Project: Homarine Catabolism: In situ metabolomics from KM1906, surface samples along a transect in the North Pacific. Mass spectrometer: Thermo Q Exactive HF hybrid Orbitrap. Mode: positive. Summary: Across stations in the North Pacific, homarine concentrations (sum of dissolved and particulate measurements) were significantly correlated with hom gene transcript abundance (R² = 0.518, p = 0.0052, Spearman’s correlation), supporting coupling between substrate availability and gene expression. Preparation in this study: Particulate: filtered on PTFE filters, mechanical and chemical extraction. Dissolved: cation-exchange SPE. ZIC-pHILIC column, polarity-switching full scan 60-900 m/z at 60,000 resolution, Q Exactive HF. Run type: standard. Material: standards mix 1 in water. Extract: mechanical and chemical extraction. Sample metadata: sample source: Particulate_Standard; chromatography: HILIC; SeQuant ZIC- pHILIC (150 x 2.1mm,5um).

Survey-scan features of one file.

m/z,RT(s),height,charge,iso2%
214.090,5,1.0e8,1,4
158.027,5,1.1e7,1,4
231.116,5,7.5e6,-,-
141.000,5,4.1e6,-,-
95.050,5,2.2e6,-,-
170.027,5,3.5e5,-,-
113.108,6,9.1e7,-,-
157.134,6,3.8e7,-,-
74.097,6,2.7e7,1,-
123.041,6,2.4e7,1,14
96.081,6,2.4e7,-,-
72.081,6,1.7e7,1,-
88.076,6,1.5e7,1,-
132.102,6,1.1e7,-,-
114.092,6,7.8e6,-,-
116.107,6,6.2e6,-,-
112.076,6,5.0e6,-,-
70.066,6,4.7e6,-,-
141.051,6,4.1e6,1,14
94.046,6,4.0e6,-,-
259.148,6,3.8e6,1,-
98.097,6,3.1e6,-,-
124.041,6,3.0e6,1,-
82.538,6,2.6e6,-,-
130.086,6,2.4e6,-,-
181.031,6,2.1e6,-,-
87.092,6,1.8e6,-,-
97.077,6,1.5e6,-,-
85.077,6,1.4e6,-,-
212.074,6,1.3e6,-,-
100.113,6,1.2e6,-,-
318.112,6,1.1e6,-,-
94.066,6,9.6e5,-,-
86.061,6,9.4e5,-,-
80.050,6,7.9e5,-,-
112.051,6,6.4e5,-,-
313.000,6,6.0e5,-,-
182.032,6,5.6e5,-,-
95.044,6,4.7e5,-,-
94.546,6,4.7e5,-,-
93.022,6,4.2e5,-,-
122.007,6,3.9e5,-,-
226.021,6,3.6e5,-,-
171.149,6,3.3e5,-,-
198.124,6,3.1e5,-,-
144.138,6,3.1e5,-,-
83.536,6,3.0e5,-,-
90.092,6,2.5e5,-,-
73.532,6,2.2e5,-,-
102.034,6,2.2e5,-,-
84.081,6,1.8e5,-,-
100.051,6,1.7e5,-,-
90.526,6,1.6e5,-,-
109.076,6,1.4e5,-,-
122.097,6,1.4e5,-,-
86.097,6,1.4e5,-,-
103.051,6,1.3e5,-,-
164.067,7,5.5e6,-,-
139.018,7,1.5e6,-,-
166.065,7,8.2e5,-,-
165.067,7,5.9e5,-,-
142.052,7,4.8e5,-,-
100.076,7,4.7e5,-,-
89.108,8,2.1e5,-,-
383.400,9,4.1e5,1,-
286.117,9,1.5e5,-,-
194.085,10,5.6e5,1,5
284.197,10,5.6e5,1,-
324.077,10,5.5e5,-,-
339.264,10,5.5e5,1,-
520.356,10,2.7e5,1,-
363.088,10,2.3e5,-,-
309.041,10,8.2e5,1,-
296.046,11,1.1e7,1,-
341.104,11,1.4e6,-,-
269.035,11,1.1e6,-,-
354.099,11,1.6e5,-,-
369.135,14,1.8e5,-,-
87.092,17,3.0e5,-,-
431.385,19,1.3e5,-,-
95.025,31,1.7e5,-,-
193.002,31,1.2e5,-,-
102.092,35,1.8e5,1,-
131.118,38,1.8e5,-,-
87.092,47,2.0e5,-,-
62.061,61,2.1e5,-,-
75.056,64,1.8e5,-,-
62.061,65,2.3e5,-,-
207.018,70,1.4e5,-,-
564.143,82,4.7e5,1,18
592.174,82,1.9e5,1,21
335.011,82,1.2e5,-,-
62.061,86,2.6e5,-,-
460.149,87,1.7e6,1,12
415.091,87,4.1e5,1,12
265.056,87,2.0e5,-,-
283.067,87,1.9e5,-,-
133.032,87,1.7e5,-,-
432.118,87,3.3e6,1,12
437.074,87,8.0e5,1,15
518.155,87,1.5e5,1,15
563.111,87,1.2e5,1,-
125.071,89,2.3e5,-,-
404.207,94,4.5e5,1,-
190.050,94,2.6e5,1,-
356.156,94,1.8e5,1,-
268.154,94,1.8e5,1,-
149.023,95,2.8e6,1,-
177.055,95,1.0e6,1,-
223.097,95,8.6e5,1,-
387.180,95,3.8e5,1,-
432.238,95,3.0e5,1,-
112.062,99,2.0e5,-,-
431.087,99,1.2e5,-,-
305.049,100,1.5e6,1,9
328.125,100,3.7e5,1,9
158.154,100,1.9e5,-,-
300.094,100,1.8e5,-,-
133.032,100,1.7e5,-,-
283.067,100,1.4e5,-,-
163.133,102,4.4e5,-,-
260.165,103,8.1e5,-,-
194.118,103,2.0e5,-,-
160.097,105,1.4e5,-,-
146.118,106,7.6e5,1,-
86.097,106,1.6e5,-,-
261.168,106,1.4e5,-,-
180.102,107,8.4e5,1,-
120.081,107,5.3e5,1,-
226.180,107,3.0e5,-,-
244.191,107,2.1e5,1,-
60.045,107,1.6e5,-,-
156.138,109,1.6e5,-,-
164.074,110,8.9e5,1,6
132.102,110,3.2e5,1,-
116.107,110,2.6e5,-,-
147.047,110,1.4e5,-,-
135.102,112,1.2e5,-,-
172.133,113,5.4e5,1,-
196.097,118,5.1e5,1,7
137.060,118,1.3e5,-,-
151.042,119,9.6e6,1,4
87.045,119,4.4e6,1,-
119.016,119,1.2e6,1,4
196.101,119,3.0e5,-,-
128.071,119,1.8e5,-,-
136.076,119,1.7e5,-,-
144.102,120,1.8e5,-,-
192.160,121,1.2e5,-,-
81.045,122,1.4e5,-,-
80.050,123,3.1e5,1,-
354.051,124,2.4e5,-,-
102.092,126,4.3e5,1,-
144.982,126,3.8e5,-,-
62.061,126,2.9e5,-,-
353.936,126,2.0e5,-,-
146.980,127,1.7e5,-,-
130.086,128,2.0e6,1,-
114.092,128,1.8e6,1,-
195.123,128,2.7e5,1,-
70.066,128,2.6e5,-,-
181.026,131,3.2e5,-,-
198.053,131,1.3e5,-,-
239.139,132,1.1e6,1,-
202.180,132,4.9e5,1,-
118.032,133,1.1e7,1,5
90.038,133,6.8e6,1,5
318.166,133,1.3e6,1,-
368.013,133,6.5e5,1,-
159.059,133,3.3e5,-,-
134.081,133,2.7e5,-,-
204.087,134,1.5e6,-,-
233.059,134,9.2e5,1,-
299.062,134,5.9e5,-,-
186.076,134,4.5e5,-,-
249.145,134,3.3e5,-,-
73.011,134,2.9e5,-,-
149.027,134,1.9e5,-,-
167.037,134,1.7e5,-,-
368.425,134,1.4e5,1,-
187.025,134,1.2e5,-,-
223.046,135,3.1e6,1,8
124.087,135,2.4e6,1,-
247.167,135,2.0e6,1,-
268.104,135,1.5e6,1,-
177.040,135,1.1e6,-,-
205.035,135,8.7e5,-,-
151.097,135,2.9e5,-,-
184.108,135,2.1e5,-,-
165.114,135,2.0e5,1,-
255.065,135,1.5e5,-,-
84.045,135,1.4e5,-,-
104.071,136,1.8e6,1,-
190.071,136,1.2e6,1,-
158.045,136,3.7e5,-,-
212.053,136,2.2e5,-,-
235.129,136,2.2e5,-,-
115.039,136,1.7e5,-,-
225.207,136,1.6e5,-,-
146.081,137,2.1e6,1,-
